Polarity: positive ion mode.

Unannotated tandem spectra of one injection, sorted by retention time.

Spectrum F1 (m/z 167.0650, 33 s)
mass/charge	rel_int
79.0450	1
79.0576	2
85.0303	2
85.0736	2
90.9476	2
93.0722	3
103.0548	2
104.0565	2
109.0643	2
120.0809	100
121.0852	10
124.0718	2
125.9812	2
131.0494	4
132.0542	2
137.0220	2
138.0595	2
148.0735	2
149.0676	5
150.0647	1
158.0682	2
167.0674	23

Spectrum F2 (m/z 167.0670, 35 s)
mass/charge	rel_int
82.9988	4
84.9415	5
84.9625	7
87.0491	5
93.0716	3
99.0466	3
103.0557	9
107.0502	3
120.0365	3
120.0483	4
120.0803	100
121.0835	10
125.9883	4
126.0464	7
129.0276	7
140.0329	4
148.0161	5
149.0645	5
150.0901	4
151.0770	4
156.0194	4
167.0685	45

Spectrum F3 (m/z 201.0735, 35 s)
mass/charge	rel_int
79.0554	7
94.0630	9
98.0591	7
98.1001	8
99.0427	12
104.0707	7
108.0120	9
126.0997	10
132.0445	7
132.0975	7
141.0545	7
154.0462	7
154.9451	14
155.0707	16
156.1031	11
180.0367	8
182.0532	7
182.0888	9
183.1058	13
184.0995	11
185.0950	8
201.0730	100

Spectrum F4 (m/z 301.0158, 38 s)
mass/charge	rel_int
146.0620	4
157.0823	10
159.0798	4
169.0533	4
177.0125	3
185.0803	26
186.0900	44
187.1013	6
204.0334	11
206.0315	4
207.0650	6
221.0596	100
222.0589	12
223.0547	23
224.0572	4
231.0172	4
233.0332	5
252.0749	4
266.1145	5
283.0981	5
299.0787	3
301.0136	12

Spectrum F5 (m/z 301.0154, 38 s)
mass/charge	rel_int
86.0906	2
108.0704	2
125.0685	2
157.0872	2
159.0771	2
167.0721	1
169.0597	1
184.0743	1
185.0814	14
186.0894	34
187.0896	4
204.0308	3
205.0444	2
206.0309	2
219.0445	5
221.0592	100
222.0623	16
223.0567	16
240.0829	1
283.1163	2
299.1377	1
301.0165	15

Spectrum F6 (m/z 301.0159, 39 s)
mass/charge	rel_int
108.0660	2
123.0473	1
137.0708	1
159.0809	2
160.0848	1
169.0623	1
184.0737	1
185.0830	17
186.0889	34
187.0948	4
204.0318	5
219.0419	4
221.0591	100
222.0608	14
223.0560	16
224.0612	1
301.0168	17

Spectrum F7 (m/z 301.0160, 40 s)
mass/charge	rel_int
108.0665	1
159.0792	2
169.0638	2
170.0727	1
184.0727	3
185.0837	16
186.0899	34
187.0914	3
204.0339	5
205.0344	1
219.0432	4
221.0588	100
222.0625	14
223.0560	21
224.0601	1
299.1111	1
299.1503	3
301.0147	16

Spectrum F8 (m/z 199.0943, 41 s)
mass/charge	rel_int
91.0544	55
110.0740	44
116.0529	62
119.0142	38
119.0537	55
121.0671	58
128.0342	51
128.0661	55
135.0792	55
137.0976	42
138.0703	51
143.0818	100
152.0448	38
152.0732	36
153.0926	76
154.0508	51
163.0626	44
167.0697	40
170.1189	53
174.9721	38
180.1208	44
182.0528	51

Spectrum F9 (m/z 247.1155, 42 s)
mass/charge	rel_int
90.0530	4
118.1081	3
132.0649	5
144.1051	4
146.0505	6
149.0147	5
155.0236	6
157.0734	4
167.0647	3
174.1033	4
184.0972	3
184.9698	4
185.1051	5
187.1107	3
194.0629	5
197.1366	5
205.0379	4
215.0880	49
227.9387	6
229.1330	6
231.0883	4
247.1173	100

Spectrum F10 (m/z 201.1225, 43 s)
mass/charge	rel_int
86.0612	6
95.0518	9
99.0430	24
100.0239	5
118.0636	5
121.0656	5
128.0593	4
128.9497	6
137.0242	6
140.0317	4
143.0803	100
149.0143	5
149.0626	6
155.0803	4
164.0322	4
165.0873	4
166.0541	4
169.0182	7
177.8962	7
182.0102	4
184.0962	14
201.1187	26

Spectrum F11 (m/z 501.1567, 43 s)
mass/charge	rel_int
109.0759	7
147.0744	6
153.0673	5
166.0956	6
181.9667	7
189.0576	6
200.0325	8
200.0551	6
202.1188	6
225.1008	6
243.0401	16
260.0657	6
284.1206	6
292.1294	6
299.1461	10
323.0823	6
331.0517	7
360.2133	7
370.1300	6
445.1620	6
499.1880	9
501.1560	100

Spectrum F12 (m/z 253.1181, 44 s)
mass/charge	rel_int
83.0863	3
121.0387	13
139.0489	3
141.0912	4
155.0063	4
155.0697	4
168.0558	3
169.0515	3
173.0540	3
177.0535	3
195.0777	4
196.0397	4
198.0345	3
206.0679	3
208.1374	3
217.0706	4
222.1319	3
225.1385	3
235.0672	6
235.1089	61
236.1130	4
253.1203	100
